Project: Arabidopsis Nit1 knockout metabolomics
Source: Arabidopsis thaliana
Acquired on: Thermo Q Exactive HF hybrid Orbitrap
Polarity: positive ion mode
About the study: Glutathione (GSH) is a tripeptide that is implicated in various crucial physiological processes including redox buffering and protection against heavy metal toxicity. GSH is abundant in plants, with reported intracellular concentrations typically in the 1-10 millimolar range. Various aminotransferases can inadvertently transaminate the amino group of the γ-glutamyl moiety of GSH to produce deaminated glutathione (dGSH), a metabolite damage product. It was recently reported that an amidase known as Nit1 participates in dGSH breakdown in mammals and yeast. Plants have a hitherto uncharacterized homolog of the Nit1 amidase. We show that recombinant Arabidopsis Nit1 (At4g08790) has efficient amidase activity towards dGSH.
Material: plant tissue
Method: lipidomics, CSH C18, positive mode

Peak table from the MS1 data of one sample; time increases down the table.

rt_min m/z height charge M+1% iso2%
3.99 190.3810 2.2e6 - - -
3.99 185.8683 2.2e6 - - -
3.99 462.3944 2.0e6 1 30 -
3.99 725.4747 1.9e6 - - -
3.99 787.5241 1.9e6 - - -
3.99 143.1198 1.6e6 - - -
3.99 185.8735 1.4e6 - - -
3.99 489.2621 1.3e6 - - -
3.99 447.2513 1.2e6 - - -
3.99 786.7942 1.1e6 - - -
3.99 186.1192 1.1e6 - - -
3.99 844.6081 1.0e6 - - -
3.99 190.6263 9.7e5 - - -
3.99 507.2724 8.7e5 - - -
3.99 186.1239 5.1e5 - - -
3.99 431.1449 4.8e5 - - -
3.99 279.1683 3.8e5 - - -
4.00 304.2068 9.8e5 - - -
4.00 159.0113 8.4e5 - - -
4.00 163.9748 3.4e5 - - -
4.01 420.3193 6.3e5 - - -
4.01 848.5803 3.9e6 1 62 -
4.01 424.7939 3.4e6 2 63 -
4.02 790.5483 3.3e6 1 49 -
4.02 919.5587 5.4e5 - - -
4.02 212.6326 4.1e5 - - -
4.03 366.3734 2.8e6 1 22 -
4.03 184.1196 1.8e6 - - -
4.03 907.5227 1.7e6 1 63 40
4.03 184.1248 1.3e6 - - -
4.03 184.3705 7.4e5 - - -
4.03 844.5711 7.1e5 1 62 -
4.03 864.5623 4.3e5 - - -
4.03 184.3755 4.2e5 - - -
4.04 784.5496 3.3e6 1 60 -
4.04 750.5069 1.9e6 1 43 -
4.04 772.5486 9.9e5 1 41 -
4.04 392.7784 1.4e6 2 49 -
4.04 942.6158 1.2e6 1 61 -
4.04 413.3782 8.2e5 - - -
